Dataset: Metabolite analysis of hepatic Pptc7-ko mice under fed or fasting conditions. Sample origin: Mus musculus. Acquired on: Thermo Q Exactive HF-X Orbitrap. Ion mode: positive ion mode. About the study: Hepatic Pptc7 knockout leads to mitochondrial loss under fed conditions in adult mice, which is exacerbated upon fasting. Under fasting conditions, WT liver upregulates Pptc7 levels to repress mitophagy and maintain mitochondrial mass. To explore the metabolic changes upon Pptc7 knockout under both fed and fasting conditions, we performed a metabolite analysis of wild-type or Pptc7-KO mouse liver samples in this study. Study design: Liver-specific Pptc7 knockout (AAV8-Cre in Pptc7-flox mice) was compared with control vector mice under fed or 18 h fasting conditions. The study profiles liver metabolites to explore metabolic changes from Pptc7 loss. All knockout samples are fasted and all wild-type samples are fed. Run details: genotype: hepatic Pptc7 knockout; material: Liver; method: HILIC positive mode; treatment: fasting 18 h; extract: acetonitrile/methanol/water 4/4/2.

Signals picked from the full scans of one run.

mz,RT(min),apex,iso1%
105.0427,11.54,1.4e6,5
74.0971,11.54,1.2e6,-
276.4411,11.54,6.7e5,-
144.9822,11.54,6.6e5,-
222.0550,11.54,6.5e5,-
90.0919,11.54,4.6e5,-
120.0810,11.54,3.4e5,-
350.6047,11.54,2.8e5,-
148.0039,11.54,2.8e5,-
101.0714,11.55,6.5e5,-
146.9803,11.55,3.0e5,-
685.4358,11.55,2.8e5,-
104.9927,11.56,1.1e6,-
292.1140,11.56,6.7e5,-
146.0189,11.56,4.3e5,-
172.0717,11.57,1.9e6,8
105.0428,11.57,1.0e6,-
219.0053,11.58,1.1e6,-
252.1441,11.58,8.5e5,-
237.0160,11.58,7.8e5,-
354.1209,11.58,5.4e5,-
85.0290,11.58,4.8e5,-
273.0370,11.58,3.4e5,-
313.0287,11.58,3.2e5,-
640.0450,11.58,2.8e5,-
292.1387,11.59,9.7e5,19
220.1180,11.59,7.4e5,-
275.8449,11.59,6.9e5,-
130.0864,11.59,3.9e5,-
229.1183,11.59,3.8e5,-
288.2896,11.59,3.7e5,-
217.0708,11.59,3.6e5,-
388.1728,11.59,3.4e5,-
136.0483,11.59,3.4e5,-
336.1400,11.59,3.0e5,-
277.2703,11.59,2.9e5,-
204.0867,11.59,2.7e5,-
349.7529,11.59,2.6e5,-
182.0578,11.59,2.6e5,-
428.1582,11.59,2.5e5,-
408.0291,11.59,2.5e5,-
275.0250,11.59,2.5e5,-
139.1230,11.59,2.5e5,-
234.0250,11.60,2.8e6,-
147.0765,11.60,2.3e6,7
112.0509,11.60,1.9e6,-
424.1018,11.60,1.6e6,17
101.0602,11.60,1.5e6,-
100.0762,11.60,1.4e6,-
423.0788,11.60,1.4e6,-
308.0909,11.60,1.3e6,-
216.0145,11.60,1.1e6,-
346.0409,11.60,9.7e5,-
597.0833,11.60,8.0e5,19
535.0954,11.60,7.7e5,-
176.1030,11.60,5.5e5,-
247.1289,11.60,5.4e5,-
227.1251,11.60,4.4e5,-
374.1576,11.60,4.2e5,-
394.2069,11.60,3.9e5,-
342.1312,11.60,3.5e5,-
786.1361,11.60,3.4e5,-
312.0018,11.60,3.2e5,-
445.0606,11.60,2.9e5,-
120.0658,11.61,1.4e6,-
687.1174,11.61,1.4e6,23
247.0938,11.61,1.3e6,10
290.0201,11.61,7.6e5,-
176.1282,11.61,7.3e5,-
213.0402,11.61,5.5e5,-
332.1468,11.61,5.3e5,-
157.0972,11.61,4.7e5,-
938.1577,11.61,4.5e5,-
384.0258,11.61,3.0e5,-
402.0210,11.61,2.5e5,-
442.0425,11.62,1.1e6,11
214.1073,11.62,7.6e5,-
749.1056,11.62,7.2e5,22
190.1438,11.63,2.9e6,-
340.1602,11.63,1.1e6,16
369.2132,11.63,9.5e5,-
247.1655,11.63,5.7e5,-
298.1411,11.63,3.7e5,-
640.1978,11.63,3.3e5,-
299.1212,11.64,4.4e5,-
234.0529,11.64,3.7e5,-
506.0065,11.64,3.4e5,-
218.9844,11.64,3.1e5,-
306.5007,11.64,2.8e5,-
338.0302,11.65,6.7e5,-
621.1679,11.65,6.0e5,-
98.9843,11.65,3.2e5,-
643.1493,11.65,2.9e5,-
191.1471,11.66,3.2e5,-
140.0108,11.66,2.8e5,-
124.9995,11.67,8.7e5,-
305.1451,11.67,7.4e5,-
257.0982,11.67,6.8e5,-
86.0970,11.67,4.0e5,-
184.0733,11.68,1.6e6,-
296.0662,11.68,7.7e5,-
537.1948,11.68,6.7e5,-
318.0763,11.68,6.3e5,-
400.0512,11.68,5.8e5,-
257.8912,11.68,4.3e5,-
243.0263,11.68,3.3e5,-
258.3255,11.68,2.9e5,-
221.0182,11.68,2.5e5,-
380.1550,11.69,1.6e6,15
126.0221,11.69,1.2e6,-
105.1108,11.69,9.3e5,-
414.0646,11.69,6.8e5,17
318.2274,11.69,3.7e5,-
257.8392,11.70,1.2e6,-
258.3776,11.70,1.0e6,-
263.1240,11.70,5.4e5,-
374.1446,11.70,3.3e5,-
230.1581,11.71,3.1e5,-
180.0880,11.72,2.8e5,-
344.1468,11.73,2.4e6,11
354.1393,11.73,2.2e6,16
142.0864,11.73,1.5e6,8
142.9481,11.73,1.2e6,-
288.2534,11.73,7.4e5,22
205.0820,11.73,6.1e5,-
262.9065,11.73,3.3e5,-
96.0449,11.73,2.5e5,-
229.1547,11.74,2.9e6,-
191.0663,11.74,1.4e6,-
104.9927,11.74,1.1e6,-
144.9822,11.74,6.4e5,-
159.1129,11.74,5.8e5,-
101.0714,11.74,5.6e5,-
183.9747,11.74,5.2e5,-
86.0970,11.74,2.9e5,-
76.0400,11.74,2.8e5,-
74.0971,11.75,1.1e6,-
146.9804,11.75,3.3e5,-
125.0711,11.75,2.7e5,-
231.0976,11.77,2.6e6,10
708.5118,11.77,5.7e5,-
116.1073,11.77,4.8e5,-
111.0557,11.78,1.0e6,-
444.0316,11.78,8.8e5,11
261.4168,11.78,5.1e5,-
260.8688,11.78,4.6e5,-
339.1217,11.78,3.8e5,-
253.1221,11.78,3.3e5,-
272.0174,11.78,3.1e5,-
460.2694,11.78,3.1e5,32
262.1804,11.78,2.8e5,-
283.0189,11.78,2.4e5,-
147.0765,11.79,2.4e6,6
357.2131,11.79,2.3e6,19
247.0939,11.79,1.2e6,10
556.1382,11.79,9.0e5,24
105.0427,11.79,8.8e5,-
314.1363,11.79,5.6e5,-
721.5068,11.79,4.9e5,-
748.2986,11.79,3.1e5,-
225.0160,11.79,3.0e5,-
249.1446,11.80,1.6e6,9
130.0500,11.80,1.2e6,9
360.1416,11.80,1.1e6,13
157.0608,11.80,6.3e5,13
229.1183,11.80,6.0e5,9
171.1128,11.80,5.0e5,-
654.1862,11.80,4.8e5,-
486.0634,11.80,4.8e5,-
213.1234,11.80,4.5e5,-
176.1030,11.80,3.4e5,-
120.0810,11.80,3.1e5,-
328.1518,11.80,2.8e5,-
426.0475,11.80,2.7e5,-
511.0969,11.81,2.8e6,15
106.0867,11.81,1.4e6,-
111.0557,11.81,7.7e5,-
108.0560,11.81,5.5e5,-
148.0968,11.81,3.8e5,-
286.1397,11.81,3.1e5,-
138.0581,11.82,1.9e6,5
120.0478,11.82,5.8e5,-
212.0951,11.82,5.5e5,20
72.0815,11.82,2.5e5,-
307.0831,11.83,2.2e6,22
527.0707,11.83,1.3e6,15
290.1707,11.83,7.9e5,17
360.1288,11.83,4.9e5,-
673.0703,11.83,3.9e5,36
691.0630,11.83,3.8e5,35
110.0717,11.84,2.9e6,5
241.1547,11.84,1.0e6,-
225.2073,11.84,7.5e5,-
250.0509,11.84,4.8e5,-
484.1169,11.84,4.7e5,-
766.0648,11.84,4.5e5,26
242.1151,11.84,4.2e5,-
247.1288,11.84,3.8e5,-
568.1380,11.84,3.3e5,24
157.0743,11.84,3.0e5,-
